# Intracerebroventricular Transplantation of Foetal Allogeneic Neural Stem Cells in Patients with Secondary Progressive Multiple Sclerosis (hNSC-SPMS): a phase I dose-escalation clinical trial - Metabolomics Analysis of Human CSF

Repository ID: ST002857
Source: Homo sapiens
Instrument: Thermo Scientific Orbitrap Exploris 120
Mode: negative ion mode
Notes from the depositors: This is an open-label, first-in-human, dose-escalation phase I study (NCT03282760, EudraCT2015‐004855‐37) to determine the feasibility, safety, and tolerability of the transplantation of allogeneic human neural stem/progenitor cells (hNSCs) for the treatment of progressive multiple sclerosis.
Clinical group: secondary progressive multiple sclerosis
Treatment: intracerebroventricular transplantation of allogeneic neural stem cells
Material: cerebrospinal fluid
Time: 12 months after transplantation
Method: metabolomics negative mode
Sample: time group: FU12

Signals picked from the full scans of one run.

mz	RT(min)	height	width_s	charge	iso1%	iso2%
115.0018	0.73	2.5e5	4	-	-	-
932.8785	0.73	2.1e5	6	-	-	-
778.9559	0.73	1.8e5	2	-	-	-
534.9412	0.73	1.7e5	3	-	-	-
84.9907	0.74	1.3e6	7	-	-	-
744.9116	0.74	9.1e5	7	-	-	-
558.9610	0.74	5.8e5	7	-	-	-
138.9989	0.74	2.6e5	3	-	-	-
529.9401	0.74	2.5e5	6	-	-	-
812.8983	0.74	2.2e5	6	-	-	-
676.9057	0.74	2.2e5	6	-	-	-
678.8822	0.74	2.1e5	2	-	-	-
127.0377	0.74	2.0e5	6	-	-	-
680.9170	0.74	2.0e5	2	-	-	-
265.0167	0.74	1.9e5	2	-	-	-
386.0114	0.74	1.8e5	4	-	-	-
318.9792	0.74	1.4e5	2	-	-	-
434.9486	0.74	1.4e6	9	1	13	-
577.9495	0.74	9.9e5	7	-	-	-
474.9411	0.74	9.6e5	5	-	-	-
540.9130	0.74	8.1e5	8	-	-	-
580.9055	0.74	5.9e5	6	-	-	-
892.8862	0.74	5.7e5	6	-	-	-
768.8726	0.74	4.7e5	4	1	69	-
581.9147	0.74	4.6e5	5	-	-	-
384.9508	0.74	4.3e5	4	-	-	-
664.9254	0.74	3.7e5	6	-	-	-
619.4528	0.74	3.6e5	7	-	-	-
654.9210	0.74	3.4e5	7	-	-	-
347.0199	0.74	3.0e5	7	-	-	-
691.9008	0.74	2.8e5	3	-	-	-
593.8950	0.74	2.7e5	4	-	-	-
630.9034	0.74	2.5e5	6	-	-	-
572.9182	0.74	2.5e5	5	-	-	-
615.9083	0.74	2.4e5	4	-	-	-
772.9064	0.74	2.4e5	8	-	-	-
658.9760	0.74	2.3e5	8	-	-	-
524.9384	0.74	2.2e5	7	-	-	-
443.0136	0.74	2.0e5	2	-	-	-
548.9778	0.74	1.5e5	2	-	-	-
122.9676	0.74	1.4e5	4	-	-	-
490.9153	0.74	1.4e5	2	-	-	-
622.9161	0.74	1.4e6	7	-	-	-
556.9442	0.74	1.3e6	8	-	-	-
164.9781	0.74	6.9e5	6	-	-	-
426.9614	0.74	6.6e5	8	-	-	-
466.9539	0.74	5.5e5	4	-	-	-
642.9123	0.74	5.0e5	6	-	-	-
624.9317	0.74	3.6e5	7	-	-	-
278.9864	0.74	3.4e5	8	-	-	-
686.8695	0.74	3.4e5	5	-	-	-
597.9458	0.74	3.4e5	2	-	-	-
190.9550	0.74	3.0e5	5	-	-	-
717.9072	0.74	2.8e5	5	-	-	-
672.9708	0.74	2.8e5	8	-	-	-
475.9507	0.74	2.7e5	3	-	-	-
577.9206	0.74	2.6e5	5	-	-	-
512.9867	0.74	2.5e5	5	-	-	-
609.8977	0.74	2.4e5	4	-	-	-
574.9085	0.74	2.3e5	5	-	-	-
664.4190	0.74	2.3e5	2	-	-	-
608.9002	0.74	2.2e5	3	-	-	-
842.8885	0.74	2.2e5	7	-	-	-
826.8573	0.74	2.0e5	6	-	-	-
597.9172	0.74	1.9e5	6	-	-	-
228.9318	0.74	1.7e5	2	-	-	-
91.0221	0.75	1.3e6	6	-	-	-
720.9503	0.75	1.2e6	7	-	-	-
569.9339	0.75	9.6e5	6	-	-	-
728.8803	0.75	8.0e5	7	-	-	-
810.8835	0.75	7.1e5	7	-	-	-
442.9927	0.75	6.4e5	8	-	-	-
646.8774	0.75	5.4e5	5	-	-	-
584.9393	0.75	5.4e5	8	-	-	-
697.9113	0.75	3.7e5	6	-	-	-
562.9259	0.75	3.6e5	6	-	-	-
553.9882	0.75	3.5e5	6	-	-	-
654.8930	0.75	3.1e5	5	-	-	-
525.4690	0.75	3.1e5	6	-	-	-
635.9624	0.75	2.5e5	2	-	-	-
570.4356	0.75	2.5e5	5	-	-	-
585.9655	0.75	2.5e5	4	-	-	-
758.9084	0.75	2.4e5	5	-	-	-
498.9023	0.75	2.3e5	5	-	-	-
974.8888	0.75	2.2e5	2	-	-	-
859.9011	0.75	2.1e5	3	-	-	-
635.9047	0.75	2.1e5	2	-	-	-
789.8786	0.75	2.1e5	3	-	-	-
744.8541	0.75	1.7e5	2	-	-	-
429.0231	0.75	1.7e5	8	-	-	-
662.9086	0.75	8.3e5	6	-	-	-
528.9323	0.75	8.1e5	5	-	-	-
663.9177	0.75	7.4e5	6	-	-	-
548.9569	0.75	5.8e5	8	-	-	-
578.4511	0.75	3.2e5	7	-	-	-
656.9103	0.75	3.2e5	6	-	-	-
802.8964	0.75	2.9e5	7	-	-	-
690.9035	0.75	2.7e5	7	-	-	-
732.9023	0.75	2.4e5	6	-	-	-
631.4333	0.75	2.3e5	6	-	-	-
916.8474	0.75	2.2e5	6	-	-	-
650.8991	0.75	2.0e5	6	-	-	-
730.8955	0.75	1.9e5	4	-	-	-
462.1163	0.75	1.8e5	4	-	-	-
668.8912	0.75	1.4e5	2	-	-	-
635.9913	0.75	1.3e5	2	-	-	-
100.9856	0.76	9.2e5	12	-	-	-
536.9480	0.76	8.2e5	6	-	-	-
589.9302	0.76	6.5e5	6	-	-	-
142.9962	0.76	5.7e5	8	-	-	-
611.9431	0.76	4.9e5	7	-	-	-
601.9108	0.76	4.3e5	5	-	-	-
483.9658	0.76	4.0e5	6	-	-	-
672.4350	0.76	3.1e5	6	-	-	-
507.9270	0.76	2.9e5	6	-	-	-
487.9307	0.76	2.8e5	5	-	-	-
613.8915	0.76	2.2e5	3	-	-	-
476.9574	0.76	2.1e5	4	-	-	-
781.8625	0.76	1.9e5	2	-	-	-
760.8853	0.76	1.7e5	7	-	-	-
643.4141	0.76	1.5e5	5	-	-	-
414.0064	0.76	1.5e5	4	-	-	-
724.9152	0.76	6.1e5	5	-	-	-
614.9289	0.76	4.4e5	3	-	-	-
611.4371	0.76	3.2e5	3	-	-	-
538.9649	0.76	3.1e5	6	-	-	-
553.9596	0.76	2.5e5	5	-	-	-
752.8411	0.76	2.2e5	7	-	-	-
688.8864	0.76	1.8e5	2	-	-	-
559.4623	0.76	1.4e5	3	-	-	-
599.4566	0.77	3.9e5	5	-	-	-
736.8961	0.77	3.4e5	6	-	-	-
603.9277	0.77	3.4e5	7	-	-	-
594.9897	0.77	3.1e5	6	-	-	-
618.9228	0.77	3.0e5	7	-	-	-
634.8968	0.77	2.9e5	5	-	-	-
652.4387	0.77	2.8e5	5	-	-	-
746.4225	0.77	2.7e5	5	-	-	-
521.9245	0.77	2.3e5	5	-	-	-
660.9311	0.77	1.9e5	3	-	-	-
803.8756	0.77	1.9e5	4	-	-	-
893.8918	0.77	1.7e5	5	-	-	-
754.4382	0.77	1.6e5	3	-	-	-
835.9128	0.77	1.4e5	2	-	-	-
875.8453	0.77	1.3e5	2	-	-	-
802.9535	0.77	9.0e5	7	-	-	-
826.9147	0.77	7.8e5	6	-	-	-
428.0220	0.77	7.5e5	8	-	-	-
548.9288	0.77	5.2e5	5	-	-	-
640.4579	0.77	4.7e5	4	-	-	-
100.0097	0.77	4.3e5	7	-	-	-
716.8997	0.77	4.2e5	6	-	-	-
696.9324	0.77	3.9e5	7	-	-	-
850.8756	0.77	3.6e5	5	-	-	-
839.9043	0.77	3.5e5	5	-	-	-
693.4402	0.77	3.5e5	5	-	-	-
695.8945	0.77	3.4e5	6	-	-	-
794.9093	0.77	3.2e5	4	-	-	-
560.9090	0.77	3.1e5	5	-	-	-
537.4496	0.77	2.9e5	5	-	-	-
729.8867	0.77	2.7e5	4	-	-	-
628.4774	0.77	2.7e5	5	-	-	-
871.8812	0.77	2.5e5	4	-	-	-
736.9241	0.77	2.4e5	7	-	-	-
834.8445	0.77	2.1e5	7	-	-	-
664.4191	0.77	2.0e5	4	-	-	-
589.9015	0.77	1.9e5	3	-	-	-
924.8912	0.77	1.8e5	3	-	-	-
758.4028	0.77	1.7e5	2	-	-	-
844.8781	0.77	1.4e5	2	-	-	-
143.0212	0.78	8.5e5	8	-	-	-
884.9563	0.78	5.7e5	7	-	-	-
623.9230	0.78	3.9e5	6	-	-	-
495.9462	0.78	3.8e5	5	-	-	-
720.9214	0.78	2.7e5	4	-	-	-
638.9194	0.78	2.5e5	5	-	-	-
847.9203	0.78	2.5e5	3	-	-	-
725.4171	0.78	2.1e5	5	-	-	-
623.4177	0.78	2.0e5	5	-	-	-
883.8618	0.78	1.4e5	2	-	-	-
591.0249	0.78	7.7e5	8	1	18	-
575.9970	0.78	7.5e5	8	1	23	-
504.9711	0.78	6.8e5	7	-	-	-
524.9675	0.78	6.7e5	6	-	-	-
360.9895	0.78	6.5e5	8	-	-	-
620.9680	0.78	4.1e5	5	-	-	-
757.9011	0.78	4.0e5	6	-	-	-
688.9455	0.78	3.3e5	6	-	-	-
818.8991	0.78	2.5e5	6	-	-	-
748.8771	0.78	2.0e5	1	-	-	-
795.4399	0.78	1.5e5	2	-	-	-
557.9535	0.78	1.1e6	7	-	-	-
610.9355	0.78	9.6e5	6	-	-	-
683.9135	0.78	6.4e5	5	-	-	-
607.4723	0.78	3.8e5	6	-	-	-
659.9251	0.78	3.8e5	3	-	-	-
777.8970	0.78	3.2e5	6	-	-	-
933.8875	0.78	2.8e5	4	-	-	-
707.8755	0.78	2.6e5	4	-	-	-
818.8709	0.78	2.6e5	4	-	-	-
709.8921	0.78	2.5e5	3	-	-	-
544.9346	0.78	2.2e5	5	-	-	-
734.9470	0.78	2.0e5	6	-	-	-
225.0246	0.78	1.8e5	4	-	-	-
612.4447	0.78	1.7e5	1	-	-	-
845.9670	0.78	1.7e5	5	-	-	-
974.8888	0.78	1.7e5	2	-	-	-
733.8985	0.78	1.3e5	1	-	-	-
93.0207	0.78	1.3e5	13	-	-	-
628.9806	0.78	1.2e5	2	-	-	-
639.9564	0.79	1.1e6	6	-	-	-
696.9890	0.79	1.0e6	8	1	26	-
630.9318	0.79	9.4e5	6	-	-	-
671.9331	0.79	8.9e5	6	-	-	-
700.9540	0.79	6.0e5	5	-	-	-
247.9846	0.79	5.9e5	8	-	-	-
320.9971	0.79	4.4e5	9	-	-	-
570.9416	0.79	4.3e5	6	-	-	-
675.8982	0.79	3.9e5	6	-	-	-
667.9394	0.79	3.8e5	6	1	47	-
573.9559	0.79	3.5e5	5	-	-	-
679.9200	0.79	3.0e5	6	1	59	-
681.4593	0.79	3.0e5	6	-	-	-
835.9398	0.79	2.8e5	1	-	-	-
635.9910	0.79	2.8e5	2	-	-	-
738.9137	0.79	2.8e5	7	-	-	-
729.9751	0.79	2.7e5	2	-	-	-
546.4743	0.79	2.4e5	7	-	-	-
741.9288	0.79	2.3e5	2	-	-	-
517.4535	0.79	2.2e5	4	-	-	-
773.9048	0.79	2.2e5	3	-	-	-
806.8914	0.79	2.2e5	2	-	-	-
753.9080	0.79	2.0e5	5	-	-	-
904.8678	0.79	1.9e5	2	-	-	-
876.9122	0.79	1.6e5	2	-	-	-
888.9222	0.79	1.5e5	2	-	-	-
236.0653	0.79	1.2e5	2	-	-	-
330.9891	0.79	1.2e5	2	-	-	-
786.9221	0.79	1.4e6	6	1	26	20
762.9609	0.79	1.3e6	7	1	23	-
618.9509	0.79	1.2e6	7	-	-	-
545.9727	0.79	9.7e5	7	-	-	-
659.9525	0.79	8.9e5	6	-	-	-
868.9252	0.79	8.3e5	7	-	-	-
599.9602	0.79	7.0e5	6	-	-	-
745.9204	0.79	6.8e5	6	1	36	-
712.9345	0.79	6.5e5	6	-	-	-
632.9489	0.79	5.6e5	6	-	-	-
798.9027	0.79	4.1e5	5	-	-	-
705.9249	0.79	3.6e5	7	-	-	-
851.8844	0.79	3.6e5	5	-	-	-
227.1013	0.79	3.0e5	3	-	-	-
778.9347	0.79	2.6e5	7	-	-	-
713.4364	0.79	2.5e5	4	-	-	-
909.9235	0.79	2.4e5	4	-	-	-
787.4241	0.79	2.4e5	3	2	149	-
722.4616	0.79	2.4e5	3	-	-	-
655.9590	0.79	2.2e5	3	-	-	-
412.9922	0.79	2.1e5	5	-	-	-
705.4207	0.79	2.0e5	5	-	-	-
684.4153	0.79	2.0e5	6	-	-	-
749.9434	0.79	2.0e5	3	-	-	-
526.9874	0.79	1.5e5	2	-	-	-
565.9689	0.80	1.1e6	7	-	-	-
586.9743	0.80	1.0e6	7	-	-	-
493.9939	0.80	6.7e5	8	1	23	-
126.9647	0.80	6.4e5	76	-	-	-
591.9473	0.80	5.0e5	6	-	-	-
741.9559	0.80	4.6e5	2	-	-	-
765.9169	0.80	4.3e5	5	2	51	-
794.9377	0.80	4.2e5	2	-	-	-
626.9375	0.80	3.8e5	6	-	-	-
685.9308	0.80	3.8e5	6	-	-	-
510.0252	0.80	3.6e5	8	-	-	-
926.9672	0.80	3.4e5	5	-	-	-
803.9594	0.80	3.2e5	3	-	-	-
734.4417	0.80	2.7e5	5	-	-	-
614.9578	0.80	2.7e5	6	-	-	-
859.9007	0.80	2.5e5	2	-	-	-
712.9630	0.80	2.4e5	7	-	-	-
884.8986	0.80	2.3e5	6	-	-	-
767.9333	0.80	2.2e5	6	-	-	-
724.8872	0.80	2.0e5	4	-	-	-
750.9807	0.80	1.9e5	1	-	-	-
649.0092	0.80	1.7e5	2	-	-	-
900.9018	0.80	1.6e5	3	-	-	-
440.9980	0.80	1.6e5	4	-	-	-
900.9306	0.80	1.4e5	2	-	-	-
633.0354	0.80	1.3e6	4	1	19	-
651.9370	0.80	1.0e6	6	1	41	-
606.9706	0.80	9.9e5	5	-	-	-
844.9639	0.80	8.8e5	7	-	-	-
692.9385	0.80	8.4e5	6	1	38	-
738.9998	0.80	7.9e5	8	1	24	-
733.9403	0.80	7.7e5	5	-	-	-
647.9716	0.80	7.2e5	5	2	43	-
721.9588	0.80	7.1e5	4	-	-	-
668.9772	0.80	6.3e5	2	-	-	-
774.9415	0.80	5.7e5	4	-	-	-
827.9226	0.80	5.1e5	3	-	-	-
778.9920	0.80	5.0e5	8	-	-	-
753.9360	0.80	4.7e5	5	-	-	-
606.9421	0.80	4.6e5	5	-	-	-
806.9185	0.80	4.3e5	3	-	-	-
640.9637	0.80	4.1e5	5	-	-	-
579.9664	0.80	4.1e5	4	-	-	-
799.9093	0.80	3.8e5	4	-	-	-
567.0064	0.80	3.7e5	3	-	-	-
700.9257	0.80	3.6e5	6	1	49	-
619.0199	0.80	3.3e5	2	-	-	-
714.9520	0.80	3.2e5	6	-	-	-
660.4541	0.80	3.1e5	6	-	-	-
661.9693	0.80	3.1e5	2	-	-	-
587.4759	0.80	3.1e5	6	-	-	-
726.9325	0.80	3.0e5	6	-	-	-
880.9060	0.80	3.0e5	4	-	-	-
715.0384	0.80	2.9e5	2	-	-	-
471.0339	0.80	2.6e5	5	-	-	-
701.4554	0.80	2.5e5	4	-	-	-
811.8890	0.80	2.4e5	6	-	-	-
708.9407	0.80	2.3e5	4	-	-	-
830.9483	0.80	2.2e5	4	-	-	-
779.9145	0.80	2.2e5	4	-	-	-
775.4431	0.80	2.1e5	4	-	-	-
828.4253	0.80	2.0e5	3	-	-	-
921.9071	0.80	1.8e5	3	-	-	-
113.9935	0.80	1.8e5	4	-	-	-
869.4265	0.80	1.7e5	2	2	100	-
388.9844	0.80	1.7e5	2	-	-	-
870.9402	0.80	1.6e5	2	-	-	-
774.9022	0.80	1.5e5	2	-	-	-
627.9759	0.81	9.5e5	4	-	-	-
485.0032	0.81	5.9e5	4	-	-	-
552.0359	0.81	5.9e5	3	-	-	-
950.9283	0.81	4.9e5	6	-	-	-
688.9733	0.81	4.9e5	4	-	-	-
673.9502	0.81	4.8e5	5	-	-	-
644.9290	0.81	4.2e5	6	-	-	-
630.9595	0.81	4.0e5	8	-	-	-
594.9612	0.81	3.8e5	5	-	-	-
615.9899	0.81	3.5e5	8	-	-	-
709.9789	0.81	3.1e5	3	-	-	-
585.9363	0.81	3.1e5	7	-	-	-
635.9631	0.81	2.8e5	2	-	-	-
815.9429	0.81	2.8e5	5	-	-	-
966.9593	0.81	2.8e5	6	-	-	-
712.9065	0.81	2.5e5	7	1	58	-
818.9266	0.81	2.3e5	7	-	-	-
859.8711	0.81	2.3e5	3	-	-	-
720.8931	0.81	2.3e5	7	-	-	-
808.9354	0.81	2.3e5	3	-	-	-
456.0171	0.81	1.9e5	4	-	-	-
856.9441	0.81	1.8e5	3	-	-	-
633.4502	0.81	1.6e5	4	-	-	-
452.9383	0.81	1.1e5	2	-	-	-
403.0001	0.81	7.3e5	4	-	-	-
647.9440	0.81	3.6e5	3	-	-	-
729.9467	0.81	3.2e5	3	-	-	-
832.8964	0.81	2.4e5	2	-	-	-
908.8607	0.81	2.0e5	6	-	-	-
615.9082	0.81	2.0e5	2	-	-	-
903.0050	0.81	2.0e5	2	-	-	-
640.9358	0.81	1.8e5	4	-	-	-
241.0564	0.81	1.5e5	60	-	-	-
668.8910	0.81	1.5e5	1	-	-	-
860.9374	0.81	1.1e5	2	-	-	-
590.9677	0.82	6.4e5	8	-	-	-
508.9644	0.82	6.1e5	8	-	-	-
524.9956	0.82	3.6e5	8	-	-	-
671.9055	0.82	2.7e5	2	-	-	-
255.1075	0.82	1.9e5	5	-	-	-
494.9489	0.82	1.7e5	4	-	-	-
593.8953	0.82	1.5e5	1	-	-	-
412.9457	0.82	1.3e5	2	-	-	-
691.9015	0.82	2.4e5	1	-	-	-
534.9412	0.82	1.2e5	2	-	-	-
156.9909	0.83	6.4e5	9	-	-	-
532.9259	0.83	3.5e5	8	-	-	-
638.8902	0.83	2.5e5	5	-	-	-
560.9090	0.83	2.3e5	1	-	-	-
678.8821	0.83	1.8e5	4	-	-	-
552.8933	0.83	1.7e5	1	-	-	-
435.9520	0.83	1.7e5	3	-	-	-
519.9077	0.83	1.5e5	1	-	-	-
508.9386	0.83	1.1e5	1	-	-	-
100.9336	0.83	8.3e4	1	-	-	-
215.0328	0.83	9.3e5	1	-	-	-
344.9582	0.83	5.5e5	9	-	-	-
604.8667	0.83	3.6e5	2	-	-	-
420.9330	0.83	2.8e5	3	-	-	-
94.9806	0.83	2.5e5	5	-	-	-
173.0092	0.83	2.3e5	1	-	-	-
556.8867	0.83	1.7e5	2	-	-	-
326.9662	0.83	1.5e5	2	-	-	-
662.8518	0.83	1.5e5	2	-	-	-
776.8025	0.83	1.4e5	2	-	-	-
142.9985	0.83	1.3e5	1	-	-	-
596.8792	0.83	1.2e5	2	-	-	-
243.0622	0.83	1.1e5	2	-	-	-
620.8403	0.83	1.0e5	2	-	-	-
